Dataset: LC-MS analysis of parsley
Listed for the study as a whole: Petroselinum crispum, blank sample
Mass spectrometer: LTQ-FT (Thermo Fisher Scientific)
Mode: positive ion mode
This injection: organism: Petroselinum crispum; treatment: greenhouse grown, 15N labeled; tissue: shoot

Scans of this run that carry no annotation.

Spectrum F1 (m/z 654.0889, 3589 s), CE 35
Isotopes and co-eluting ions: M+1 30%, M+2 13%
- ABUNDANT: 271.1527 272.2718 521.2786 522.1989 523.1313 635.1812 636.0366
- LESS ABUNDANT: 273.1046 404.3240 425.3615 426.4033 511.1697 520.6249 524.5032 535.2125 568.1513 577.3179 595.4536 607.8054 609.8237 618.1024 637.1424

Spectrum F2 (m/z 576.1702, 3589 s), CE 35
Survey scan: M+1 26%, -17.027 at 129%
- ABUNDANT: 496.1501 560.3231
- LESS ABUNDANT: 395.2407 405.2039 414.1381 487.2266 511.0825 559.2515 561.0938 562.5047 568.8552
- LOW ABUNDANCE: 295.1911 305.2335 378.6661 392.1717 415.2267 518.2925 531.4579 541.0744 543.2376 546.4621 570.9575

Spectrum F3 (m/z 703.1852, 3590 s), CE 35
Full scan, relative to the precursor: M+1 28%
- ABUNDANT: 490.5674 491.1873 636.3610 685.0594
- LESS ABUNDANT: 372.7410 381.4464 394.9598 541.4037 622.3123 623.3458 648.5964 684.2781
- LOW ABUNDANCE: 311.1412 313.3296 466.1334 473.9607 540.7777 567.5699 587.6188 643.3532 671.1325 672.6631

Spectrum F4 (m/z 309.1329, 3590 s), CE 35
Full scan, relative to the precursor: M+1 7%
- ABUNDANT: 203.0206 213.0112
- LESS ABUNDANT: 291.1317
- LOW ABUNDANCE: 119.0628 145.1166 147.0074 197.0329 199.0492 201.1554 211.1441 217.0550 227.0593 229.1399 245.1321 255.1071 263.0708 273.1036

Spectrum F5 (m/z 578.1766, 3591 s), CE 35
- ABUNDANT: 487.1218 496.2906 560.0475 561.3145
- LESS ABUNDANT: 295.1576 311.2457 350.7676 395.0658 396.0734 411.9425 414.1858 417.4551 495.6541 518.3259 535.3593 536.6376 560.6563
- LOW ABUNDANCE: 242.2308 413.3450 514.9055 542.3808 550.1353

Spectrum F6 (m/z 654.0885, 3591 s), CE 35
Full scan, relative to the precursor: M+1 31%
- ABUNDANT: 271.0121 272.0529 521.1401 522.1073 523.2914 635.2675
- LESS ABUNDANT: 273.2515 274.1132 425.3138 484.9307 490.7789 505.3568 524.1577 567.8315 577.3260 607.2198 608.1419 609.2850 617.5408 619.2172 621.3558 636.2617

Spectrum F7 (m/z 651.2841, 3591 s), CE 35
- ABUNDANT: 271.0286 519.1166
- LESS ABUNDANT: 521.1577
- LOW ABUNDANCE: 403.1955 433.1796 475.1395 565.0163 575.2641 633.3780

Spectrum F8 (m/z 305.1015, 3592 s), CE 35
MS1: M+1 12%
- ABUNDANT: 203.0305

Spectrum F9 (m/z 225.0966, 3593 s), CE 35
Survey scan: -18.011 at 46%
- ABUNDANT: 207.0529 209.0886
- LESS ABUNDANT: 165.0961 179.0474 183.0547 183.9414 189.1025 193.0612 197.0653
- LOW ABUNDANCE: 85.0031 105.0538 123.0611 126.9016 132.8825 136.9994 138.0917 147.0180 151.0968 169.1910 181.0403 182.1247 208.1980

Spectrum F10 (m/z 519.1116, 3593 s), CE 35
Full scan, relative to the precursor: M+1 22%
- ABUNDANT: 271.0386
- LESS ABUNDANT: 433.0419
- LOW ABUNDANCE: 475.1534 501.0350

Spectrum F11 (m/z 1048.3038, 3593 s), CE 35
- ABUNDANT: 519.1844 549.7025 621.4285 885.1864 886.5605 952.0212 1031.5339
- LESS ABUNDANT: 990.6161

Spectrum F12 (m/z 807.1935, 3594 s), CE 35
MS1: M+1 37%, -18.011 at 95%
- ABUNDANT: 271.1607 519.1748 541.3652 631.4755 747.1631 788.7557 789.4344
- LESS ABUNDANT: 339.3850 383.4550 395.1402 472.2349 485.1497 495.4774 523.3901 577.0490 627.1761 717.7761 739.8621 770.6003 775.3564 776.9203
- LOW ABUNDANCE: 752.4854

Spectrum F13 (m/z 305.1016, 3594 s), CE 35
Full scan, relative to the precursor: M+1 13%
- ABUNDANT: 202.9968

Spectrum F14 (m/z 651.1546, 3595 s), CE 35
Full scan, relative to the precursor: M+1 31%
- ABUNDANT: 271.0307 272.1482 520.1485
- LESS ABUNDANT: 519.3197 521.1898 522.1901
- LOW ABUNDANCE: 403.1143 404.0887 433.1102 434.1180 475.3041 476.2460 502.2430 503.3452 565.1611 566.1680 575.3498 576.2542 633.3607 634.3282

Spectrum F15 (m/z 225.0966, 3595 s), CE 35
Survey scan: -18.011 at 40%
- ABUNDANT: 206.9695
- LESS ABUNDANT: 164.9303 179.1298 183.8891 197.0737 209.0876
- LOW ABUNDANCE: 94.9698 104.9428 122.9957 126.8513 136.9443 138.1240 147.0338 162.9493 167.1583 169.0849 181.0445 182.9195 189.0422 193.0353 195.1604 208.0244

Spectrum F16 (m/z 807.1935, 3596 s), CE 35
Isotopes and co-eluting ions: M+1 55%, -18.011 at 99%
- ABUNDANT: 271.0473 519.2560 595.0117 725.9838 777.2917 789.3361
- LESS ABUNDANT: 391.2745 396.8845 516.9689 520.0453 521.0341 559.3434 586.2241 590.8221 613.7017 627.4720 735.3943 745.2057 763.3814 770.2201 775.2676 788.7271

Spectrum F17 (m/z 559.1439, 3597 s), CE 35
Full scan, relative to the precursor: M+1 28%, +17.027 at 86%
- ABUNDANT: 394.7975 515.1307 541.3335
- LESS ABUNDANT: 231.0408 253.0421 288.6812 311.1505 329.1562 363.3489 377.1068 393.1757 501.8806 505.2385 523.3010 537.9282 547.1382
- LOW ABUNDANCE: 297.0956 310.0725 359.0978 498.2828 513.2727 527.3426

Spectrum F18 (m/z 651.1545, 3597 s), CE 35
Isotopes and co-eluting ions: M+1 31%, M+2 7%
- ABUNDANT: 271.1097 272.0816 519.1577 520.0844
- LESS ABUNDANT: 521.2095 522.3044
- LOW ABUNDANCE: 345.2314 404.1456 433.1151 434.1823 475.1904 476.3173 502.0492 565.2553 566.1335 575.3412 576.3275 608.1830 632.8381 634.2332

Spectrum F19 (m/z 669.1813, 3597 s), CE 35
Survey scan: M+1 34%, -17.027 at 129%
- ABUNDANT: 221.0067 287.0677 383.0843
- LESS ABUNDANT: 329.1210 395.1236 421.2146 651.0692
- LOW ABUNDANCE: 190.0713 205.9204 285.3512 365.0408 382.0962 403.2931 412.9919 471.4867 477.7601 537.2667 553.1829 588.2176 591.5575 633.1845 655.3597

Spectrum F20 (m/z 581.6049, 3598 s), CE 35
- ABUNDANT: 373.2000 417.1569 537.2272
- LESS ABUNDANT: 187.0046 253.0502 391.1334 435.1777 493.1862 495.2651 538.2700 563.2939
- LOW ABUNDANCE: 271.1944 374.2512 392.2538 418.1279 449.0645 476.8289 481.4957 494.1415 496.2202 518.8207 519.6261

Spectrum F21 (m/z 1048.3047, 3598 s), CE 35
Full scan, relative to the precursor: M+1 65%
- ABUNDANT: 927.1084 1005.4285 1031.2203
- LESS ABUNDANT: 568.8883 725.6511 809.6685 914.8009 986.5133 987.5081 988.4658 1004.4454

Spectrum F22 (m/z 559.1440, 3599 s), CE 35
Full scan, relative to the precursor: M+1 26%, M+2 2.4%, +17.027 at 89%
- ABUNDANT: 311.1343 393.2359 394.8550 541.0813
- LESS ABUNDANT: 230.9459 267.2669 326.1562 329.1948 347.1357 353.3469 387.3774 485.3751 513.3875 526.1352 527.1612
- LOW ABUNDANCE: 385.1165 427.3232 459.3507 473.1722 515.3268 541.9108 542.5962

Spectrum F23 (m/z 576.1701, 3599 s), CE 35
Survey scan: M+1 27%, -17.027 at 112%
- ABUNDANT: 394.9207 558.4193
- LESS ABUNDANT: 557.3179 559.2772
- LOW ABUNDANCE: 174.8186 190.9995 231.0408 265.0727 350.2375 361.3676 367.1282 373.1860 377.1345 385.2688 393.9953 409.3500 429.1907 443.5201 517.2208 540.4373 555.4536 567.0733

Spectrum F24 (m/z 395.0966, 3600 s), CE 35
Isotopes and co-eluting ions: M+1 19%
- ABUNDANT: 146.9488
- LESS ABUNDANT: 230.9468 377.0498
- LOW ABUNDANCE: 118.9989 127.0298 164.9092 212.9204 255.1315 273.1620 291.1252

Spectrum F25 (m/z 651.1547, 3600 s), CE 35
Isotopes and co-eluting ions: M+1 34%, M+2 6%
- ABUNDANT: 271.0524 519.0184
- LOW ABUNDANCE: 403.1367 433.0452 475.1877 521.1005 565.0889 633.2734

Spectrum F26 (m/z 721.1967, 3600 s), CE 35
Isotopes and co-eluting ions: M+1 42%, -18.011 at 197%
- ABUNDANT: 271.1526 433.0788 455.3900 519.1507 635.4089 703.2515
- LESS ABUNDANT: 267.3140 322.6755 459.5159 489.0206 558.4825 559.5626 588.5193 589.2694 603.5185 671.5614 675.3026 677.5176 689.5855 693.0292 698.6469
- LOW ABUNDANCE: 499.2650

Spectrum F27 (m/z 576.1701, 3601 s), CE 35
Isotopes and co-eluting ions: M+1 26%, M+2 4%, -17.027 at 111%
- ABUNDANT: 395.0329 558.2621
- LESS ABUNDANT: 558.8765
- LOW ABUNDANCE: 231.0790 317.2123 359.1234 376.8477 394.0090 413.1987 471.0558 476.2074 477.5589 493.7834 494.5196 503.0323 509.2424 529.4120 539.5637 545.1517 553.2857 556.7481 557.3682

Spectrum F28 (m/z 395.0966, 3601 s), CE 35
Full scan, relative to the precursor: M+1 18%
- ABUNDANT: 146.9697
- LESS ABUNDANT: 231.0091 377.2162
- LOW ABUNDANCE: 118.9788 126.9835 165.0181 213.0784 273.1175 291.1380 359.1110 376.3798

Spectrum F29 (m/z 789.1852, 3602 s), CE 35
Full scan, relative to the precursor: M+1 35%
- ABUNDANT: 576.9759
- LESS ABUNDANT: 271.0269 395.0826 497.1232 531.3436 558.9722 745.3569 770.3967 771.1553
- LOW ABUNDANCE: 250.9007 287.9984 433.2139 541.2153 563.3804 566.1866 591.0864 607.3258 613.3457 617.9014 689.3769 743.8505 753.1183

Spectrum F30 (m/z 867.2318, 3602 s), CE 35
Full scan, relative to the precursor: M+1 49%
- ABUNDANT: 309.3478 705.3657 790.9760
- LESS ABUNDANT: 336.6676 510.1085 519.9136 562.8875 574.3996 669.5014 698.6265 824.3597 850.2326
- LOW ABUNDANCE: 728.9639

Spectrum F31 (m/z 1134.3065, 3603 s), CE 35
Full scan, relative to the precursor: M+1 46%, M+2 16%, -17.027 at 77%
- ABUNDANT: 706.8823 715.0959 731.2558 898.4764 953.0551 970.1688 991.3405 1114.8931

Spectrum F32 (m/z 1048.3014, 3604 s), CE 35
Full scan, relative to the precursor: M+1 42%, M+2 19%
- ABUNDANT: 313.0359 420.2621 455.2798 519.2763 667.0404 719.5488 738.6199 782.5192 885.0940 965.7587 1016.2330 1030.4912 1039.9351
- LESS ABUNDANT: 711.3983

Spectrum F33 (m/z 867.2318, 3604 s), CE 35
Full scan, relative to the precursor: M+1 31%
- ABUNDANT: 521.4266 669.3444 704.8398 732.5394 735.6426 823.3043 849.2790
- LESS ABUNDANT: 242.8624 331.0189 427.2528 433.8641 491.0233 506.1873 511.3669 532.7908 549.2084 550.1667 619.1102 734.6550 736.3582 821.4838 830.8965

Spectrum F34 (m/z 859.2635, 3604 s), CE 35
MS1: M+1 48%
- ABUNDANT: 271.1196 519.1259
- LOW ABUNDANCE: 312.9676 433.0150 611.2274 615.4467 841.2630

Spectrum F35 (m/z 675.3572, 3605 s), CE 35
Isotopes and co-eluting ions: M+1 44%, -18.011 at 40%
- ABUNDANT: 271.0866
- LESS ABUNDANT: 433.1932 500.6554 553.3681 657.2575
- LOW ABUNDANCE: 311.2505 323.1338 381.3920 387.1995 453.3090 460.2154 487.0927 505.1365 529.0864 563.3752 564.2772 582.6147 586.9749 609.8221 628.8521 647.0207 657.9861

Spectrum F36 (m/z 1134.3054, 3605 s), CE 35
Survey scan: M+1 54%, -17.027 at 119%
- ABUNDANT: 927.3275 983.5642 1014.4961 1102.1865
- LESS ABUNDANT: 917.4028 952.7812 1004.1028 1116.2428

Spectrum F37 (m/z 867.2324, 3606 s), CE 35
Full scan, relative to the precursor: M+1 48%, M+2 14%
- ABUNDANT: 519.0583 521.2267 649.1108 823.3990 849.1436
- LESS ABUNDANT: 255.0029 270.7354 325.2312 355.1525 429.7329 581.4053 595.1676 619.3418 671.3836 703.3364 715.5273 768.1302 780.7910 781.4044 793.3890 807.7667
- LOW ABUNDANCE: 313.3003

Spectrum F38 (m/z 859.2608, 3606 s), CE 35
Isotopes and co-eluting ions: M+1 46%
- ABUNDANT: 271.1004 519.1577
- LOW ABUNDANCE: 313.2690 433.2332 593.2769 611.2692 841.0766

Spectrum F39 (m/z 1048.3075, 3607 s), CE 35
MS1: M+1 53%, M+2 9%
- ABUNDANT: 588.2408 684.7567 885.6536 886.3917 892.3717 966.9121 1012.2742 1029.2437 1030.1948
- LESS ABUNDANT: 791.8375 960.4777 974.6515 988.5461

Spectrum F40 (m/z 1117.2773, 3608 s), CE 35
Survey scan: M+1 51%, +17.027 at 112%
- ABUNDANT: 330.0820 587.1151 616.9833 1037.2695 1073.0193 1095.2595 1096.3853 1098.2585 1099.4410
- LESS ABUNDANT: 669.2325 676.4290 689.0291 846.6212 1033.2971

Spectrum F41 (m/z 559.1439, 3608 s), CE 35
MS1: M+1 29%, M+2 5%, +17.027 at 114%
- ABUNDANT: 478.4757
- LESS ABUNDANT: 479.3429 541.3027
- LOW ABUNDANCE: 353.3257 413.4203 460.2005 469.2427 469.8741 480.3529 542.2397 550.7547

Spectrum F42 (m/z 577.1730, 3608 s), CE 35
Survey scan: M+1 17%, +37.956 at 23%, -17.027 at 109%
- ABUNDANT: 192.9551 395.3985 490.2426 517.3491 558.4905 559.1700
- LESS ABUNDANT: 191.1852 224.9269 236.8092 358.8865 411.2055 460.3532 472.9374 519.3073 531.7044 532.9116 533.6996 541.0883 543.1829 545.2161 553.3568 562.3412

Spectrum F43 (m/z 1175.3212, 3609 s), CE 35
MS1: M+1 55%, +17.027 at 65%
- ABUNDANT: 555.3242 844.7031 996.0051 1043.4650 1115.0229 1145.6621

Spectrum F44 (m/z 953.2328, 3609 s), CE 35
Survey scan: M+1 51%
- ABUNDANT: 351.1782 398.2379 617.5333 631.4143 702.8527 723.0627 750.4418 757.2288 821.0472 867.2780 870.5408 908.1767 921.9997 934.0046 935.3259
- LESS ABUNDANT: 327.1494 618.5979 687.3857 747.1763 771.3450 869.4527 909.0429

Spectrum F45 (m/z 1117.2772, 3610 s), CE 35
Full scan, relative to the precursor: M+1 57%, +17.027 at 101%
- ABUNDANT: 555.3993 587.4597 825.3484 955.5889 987.1058
- LESS ABUNDANT: 485.2149 727.0258 810.8745 933.2582 1001.4268

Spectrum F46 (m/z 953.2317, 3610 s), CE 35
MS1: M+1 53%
- ABUNDANT: 292.9572 335.0101 624.1507 657.0433 741.0710 753.3635 890.3726 899.1254 935.3361
- LESS ABUNDANT: 371.1874 394.8761 505.1531 705.2885 720.3786 792.5503 916.5734 935.9865

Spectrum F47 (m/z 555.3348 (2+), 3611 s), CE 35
- ABUNDANT: 191.0424 193.0693 236.9796 267.0233 315.7654 324.8956 341.3782 347.6367 368.6715 383.1545 407.6417 423.3171 428.8448 490.4062 534.4891 537.2690 578.3442 664.2601 666.2905 708.4008 752.2805 754.4592

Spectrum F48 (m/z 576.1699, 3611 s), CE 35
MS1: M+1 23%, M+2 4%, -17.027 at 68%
- ABUNDANT: 396.0980 559.1896
- LESS ABUNDANT: 278.7082 390.7806 395.0347 402.3317 472.3622 473.1232 531.5621 534.4724 541.2289 558.1165 567.6166
- LOW ABUNDANCE: 190.9622 325.8449 329.1902 359.9711 408.2150 411.0615 487.0406 517.1599 548.2569

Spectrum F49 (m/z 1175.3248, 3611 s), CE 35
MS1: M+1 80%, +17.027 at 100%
- ABUNDANT: 846.8993 993.2296 1003.3463 1013.4916 1027.0258 1131.4771 1139.2844
- LESS ABUNDANT: 663.9646 1010.3787

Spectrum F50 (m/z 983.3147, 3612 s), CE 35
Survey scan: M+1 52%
- ABUNDANT: 519.1602
- LESS ABUNDANT: 735.1768
- LOW ABUNDANCE: 433.0843 475.1337 571.3368 615.0444 717.0848 819.3431 965.0594

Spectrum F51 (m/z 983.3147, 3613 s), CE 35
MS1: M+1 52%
- ABUNDANT: 519.1227 520.2227
- LESS ABUNDANT: 736.2554 966.3269
- LOW ABUNDANCE: 272.0945 314.1178 321.9750 355.0547 367.2388 384.9959 386.3720 403.1703 404.3041 434.3831 501.2095 544.1965 572.2319 616.3432 820.3505 838.2483 898.1364 952.2026

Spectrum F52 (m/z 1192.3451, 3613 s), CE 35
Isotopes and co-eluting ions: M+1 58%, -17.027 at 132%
- ABUNDANT: 646.8988 762.0438 809.9635 840.9843 951.0300 1093.7188

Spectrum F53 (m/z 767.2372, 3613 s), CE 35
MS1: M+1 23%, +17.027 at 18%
- ABUNDANT: 271.0152 519.3691 597.2030 632.4004 685.5407 707.3312 723.1679 731.4114 748.8813 749.4894
- LESS ABUNDANT: 287.1424 301.0668 309.3326 465.2083 484.3771 522.8751 549.0208 556.7706 605.5451 633.3906 713.0778 735.3697

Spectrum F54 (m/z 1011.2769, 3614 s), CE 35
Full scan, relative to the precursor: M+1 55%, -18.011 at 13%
- ABUNDANT: 308.9532 327.0040 481.0548 519.4224 633.5529 636.1860 705.1937 763.1141 801.9686 917.2535 967.4530 980.3972 993.2324
- LESS ABUNDANT: 352.1409 394.8559 520.1189 566.4591 745.4615 751.5627

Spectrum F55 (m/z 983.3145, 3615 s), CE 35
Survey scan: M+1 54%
- ABUNDANT: 519.1574 520.0264
- LESS ABUNDANT: 572.4848 736.0551 819.6833 820.3784 966.3895
- LOW ABUNDANCE: 272.1360 309.9756 313.2323 356.3661 368.1197 386.2480 404.1670 434.0789 544.1101 571.2654 616.1237 678.7271 736.6947 802.7766 898.3728

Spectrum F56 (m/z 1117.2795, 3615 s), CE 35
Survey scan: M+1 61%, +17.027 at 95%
- ABUNDANT: 600.2814 677.6077 891.3472 919.7910 987.5895
- LESS ABUNDANT: 706.0860

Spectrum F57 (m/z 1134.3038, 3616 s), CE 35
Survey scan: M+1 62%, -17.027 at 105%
- ABUNDANT: 412.2008 691.1617 809.9095 900.0713
- LESS ABUNDANT: 560.5149 787.4330 870.3895 971.4619 973.1970 1091.3029 1102.8425

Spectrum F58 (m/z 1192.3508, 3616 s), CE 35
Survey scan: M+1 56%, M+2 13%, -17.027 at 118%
- ABUNDANT: 784.3354 845.4136 1011.3248 1093.7134 1130.6459 1147.1958 1147.8444

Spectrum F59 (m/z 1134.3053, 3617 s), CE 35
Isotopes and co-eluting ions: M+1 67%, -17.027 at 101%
- ABUNDANT: 381.1006 751.0928 777.1010 921.0483 973.4698 1004.9282 1091.4214
- LESS ABUNDANT: 935.0930

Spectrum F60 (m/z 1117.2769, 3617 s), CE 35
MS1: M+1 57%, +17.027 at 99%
- ABUNDANT: 432.3219 585.6600 615.6094 617.1165 697.2644 848.5330 880.0168 955.1084 956.0876 1064.3146 1099.4705 1100.4427 1103.3810
- LESS ABUNDANT: 490.0308 519.6826 600.1292 791.4393
